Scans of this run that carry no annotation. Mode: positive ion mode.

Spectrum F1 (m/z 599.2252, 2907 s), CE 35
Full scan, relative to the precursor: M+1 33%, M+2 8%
211.062 2
253.154 20
271.158 14
289.217 1
351.174 1
409.352 2
416.292 2
417.237 29
435.200 100
453.333 12
455.222 3
537.403 1
555.372 5

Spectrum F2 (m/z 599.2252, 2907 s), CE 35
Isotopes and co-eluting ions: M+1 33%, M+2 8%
211.182 1
253.103 23
254.128 3
271.205 12
272.120 2
289.134 1
351.204 1
391.313 1
417.208 28
418.200 6
435.257 100
436.219 22
453.300 14
454.269 2
455.283 3
456.272 1
537.256 1
555.291 4

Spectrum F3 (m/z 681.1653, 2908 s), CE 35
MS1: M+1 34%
258.167 3
259.075 2
286.085 8
287.105 10
301.139 100
302.141 99
303.141 15
433.178 2
434.205 2
463.104 2
464.166 6
465.077 2
506.171 6
532.236 2
549.307 22
550.228 68
551.227 16
595.247 2
596.153 12
597.241 2
638.355 2
664.257 2

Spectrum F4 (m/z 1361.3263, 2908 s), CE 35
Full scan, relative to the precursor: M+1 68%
998.961 100

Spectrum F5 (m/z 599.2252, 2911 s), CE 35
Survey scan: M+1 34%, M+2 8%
211.066 2
253.096 21
254.195 2
271.126 11
272.185 2
289.253 1
291.110 2
409.327 2
417.229 29
418.300 7
435.228 100
436.310 22
453.264 10
454.255 3
455.271 4
456.210 1
555.337 4

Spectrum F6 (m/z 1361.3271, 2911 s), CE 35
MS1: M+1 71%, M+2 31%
1317.143 100

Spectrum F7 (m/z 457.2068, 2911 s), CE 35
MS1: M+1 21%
133.112 6
137.110 2
191.071 35
209.027 14
377.305 1
395.136 2
403.078 3
421.107 26
439.033 100

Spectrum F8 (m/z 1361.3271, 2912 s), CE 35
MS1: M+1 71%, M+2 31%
548.957 100
735.365 43
985.316 48
1238.715 10
1311.413 39
1321.757 24
1325.412 23

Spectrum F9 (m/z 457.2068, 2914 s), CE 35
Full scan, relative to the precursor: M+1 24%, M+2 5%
133.120 6
137.091 1
172.975 1
191.096 38
209.054 13
335.363 1
337.042 1
395.083 2
403.143 3
421.241 18
439.107 100

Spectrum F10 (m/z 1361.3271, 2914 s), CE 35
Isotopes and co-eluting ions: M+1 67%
1177.892 100
1317.510 13
1325.631 56

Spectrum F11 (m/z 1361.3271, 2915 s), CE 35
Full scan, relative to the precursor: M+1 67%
682.457 19
809.526 80
969.278 60
1032.582 54
1042.808 31
1276.260 29
1330.617 43
1344.716 100

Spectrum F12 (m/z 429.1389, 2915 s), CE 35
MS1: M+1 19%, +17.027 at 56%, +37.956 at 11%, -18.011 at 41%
181.087 18
205.220 12
247.287 25
259.980 11
279.246 9
289.113 20
303.371 23
325.341 13
341.162 12
347.722 17
356.694 13
377.144 9
382.271 8
385.191 57
387.696 10
392.163 19
393.295 14
401.423 35
410.340 31
411.337 100
412.265 12
414.090 14

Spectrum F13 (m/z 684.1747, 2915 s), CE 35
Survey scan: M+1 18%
286.094 10
287.116 7
288.167 8
301.081 100
302.122 92
303.160 76
304.210 11
465.105 8
506.347 4
507.145 5
525.251 5
549.192 12
550.394 36
551.176 68
552.143 25
596.588 4
597.288 10
598.125 4
647.182 4
651.286 19
652.447 6
665.292 3

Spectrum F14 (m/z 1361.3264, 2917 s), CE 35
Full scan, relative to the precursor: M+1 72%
1012.454 99
1080.390 100
1138.221 52
1182.436 93
1344.221 81

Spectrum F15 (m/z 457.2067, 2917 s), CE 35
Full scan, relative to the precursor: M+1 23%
133.025 5
136.973 1
173.074 1
191.158 39
208.951 17
335.105 2
336.759 1
377.348 2
395.087 2
403.152 5
421.045 26
438.499 14
439.169 100

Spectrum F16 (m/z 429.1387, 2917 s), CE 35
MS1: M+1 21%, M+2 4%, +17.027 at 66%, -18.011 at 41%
181.019 7
205.101 8
222.067 8
263.010 5
283.153 5
289.251 11
297.280 12
308.196 9
343.390 12
354.310 7
357.377 7
368.365 15
369.213 10
375.235 11
383.678 20
385.317 13
392.191 10
393.202 31
401.198 7
410.345 23
411.349 100
412.243 6

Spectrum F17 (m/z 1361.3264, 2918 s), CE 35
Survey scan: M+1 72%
902.569 60
1109.306 91
1185.286 47
1272.024 43
1289.166 31
1330.297 61
1344.454 100

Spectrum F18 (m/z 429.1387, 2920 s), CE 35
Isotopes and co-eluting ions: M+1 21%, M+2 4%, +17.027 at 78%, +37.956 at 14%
193.200 17
205.058 22
231.160 12
237.928 10
247.027 17
270.940 12
273.064 9
289.210 59
297.154 11
317.377 9
324.255 8
331.115 15
367.323 8
372.977 8
375.042 26
383.401 9
385.324 39
387.341 9
393.032 27
397.343 10
410.394 32
411.274 100

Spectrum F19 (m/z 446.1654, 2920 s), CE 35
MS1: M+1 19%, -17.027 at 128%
145.044 8
149.004 5
153.085 8
172.995 7
177.072 4
181.047 70
189.108 11
193.052 4
205.046 100
223.007 6
230.013 2
231.014 7
247.065 75
248.051 11
266.084 11
271.125 12
289.183 65
307.129 4
375.078 21
393.202 59
411.159 6
428.905 11

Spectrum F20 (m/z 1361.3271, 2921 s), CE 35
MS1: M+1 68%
1261.891 100
1300.724 72
1344.874 69

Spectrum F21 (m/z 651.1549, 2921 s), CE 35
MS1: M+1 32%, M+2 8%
271.089 100
313.196 1
317.230 1
403.255 3
433.189 6
467.350 4
475.245 4
493.137 1
501.139 1
519.240 59
565.193 5
633.317 3

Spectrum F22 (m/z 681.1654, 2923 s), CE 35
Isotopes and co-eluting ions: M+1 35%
258.113 3
286.123 10
301.100 100
433.226 3
463.178 5
505.140 4
531.244 1
549.195 46
595.120 6

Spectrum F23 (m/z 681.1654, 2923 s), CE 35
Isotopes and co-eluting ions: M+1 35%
258.069 3
286.093 11
287.165 2
301.075 100
302.168 26
433.262 2
463.050 4
464.180 2
505.166 3
506.172 1
549.226 50
550.281 16
595.182 7
596.152 3

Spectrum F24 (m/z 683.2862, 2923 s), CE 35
286.089 9
287.139 11
288.133 4
301.154 100
302.153 99
303.141 37
463.366 4
464.183 6
467.203 14
493.238 11
506.135 4
511.251 5
525.139 30
549.404 21
550.225 61
551.270 40
596.154 9
597.141 8
633.346 11
647.100 8
650.497 14
651.409 89

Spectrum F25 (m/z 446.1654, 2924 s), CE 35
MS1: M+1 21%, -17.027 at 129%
144.941 4
148.996 5
153.041 7
163.963 2
173.129 8
181.092 63
189.065 12
193.186 3
205.069 100
223.102 6
230.113 3
231.105 7
247.091 72
248.085 9
266.108 9
271.212 12
289.190 54
307.173 3
375.048 20
393.069 65
410.981 6
428.805 15

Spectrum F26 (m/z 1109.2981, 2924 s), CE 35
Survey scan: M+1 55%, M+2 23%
545.363 11
562.609 29
616.388 57
619.348 38
667.282 100
681.776 84
727.992 14
766.550 76
915.495 20
977.349 32

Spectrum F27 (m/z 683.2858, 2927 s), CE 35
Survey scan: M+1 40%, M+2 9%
286.115 6
287.188 5
301.153 50
302.103 48
303.214 14
403.286 5
464.248 4
467.309 13
493.170 13
511.218 9
524.450 4
525.345 30
549.346 12
550.210 35
551.291 17
597.144 4
607.300 5
615.331 7
633.294 16
647.326 7
650.498 15
651.333 100

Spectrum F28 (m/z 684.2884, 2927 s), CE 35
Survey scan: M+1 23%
301.128 9
302.180 8
303.161 5
403.240 6
467.227 14
468.315 10
493.251 10
494.237 8
511.094 10
512.269 5
525.275 34
526.306 18
551.216 5
552.231 5
615.312 4
633.244 10
634.342 9
647.276 10
648.351 5
651.347 100
652.296 75
665.341 4

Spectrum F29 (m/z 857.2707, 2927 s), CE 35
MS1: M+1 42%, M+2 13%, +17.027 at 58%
375.398 15
393.149 69
492.692 18
518.797 51
541.214 77
551.147 100
577.510 48
643.395 49
658.395 62
695.707 34
708.503 21
735.341 19
751.710 15
781.053 68
813.235 20
839.596 59

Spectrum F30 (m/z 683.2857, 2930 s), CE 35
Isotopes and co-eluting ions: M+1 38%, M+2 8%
286.088 2
301.158 19
302.126 17
303.156 5
317.152 2
403.152 4
467.282 12
493.322 10
510.374 2
511.128 6
524.515 5
525.284 25
549.319 5
550.209 13
551.283 6
607.276 4
615.279 5
623.318 2
633.267 10
647.197 6
651.216 100
665.338 3

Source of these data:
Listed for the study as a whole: Petroselinum crispum, blank sample
MS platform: LTQ-FT (Thermo Fisher Scientific)
Sample: organism: Petroselinum crispum; treatment: cultivation shelf grown, 15N labeled; tissue: shoot; cultivar: Paramount
Project: LC-MS analysis of parsley
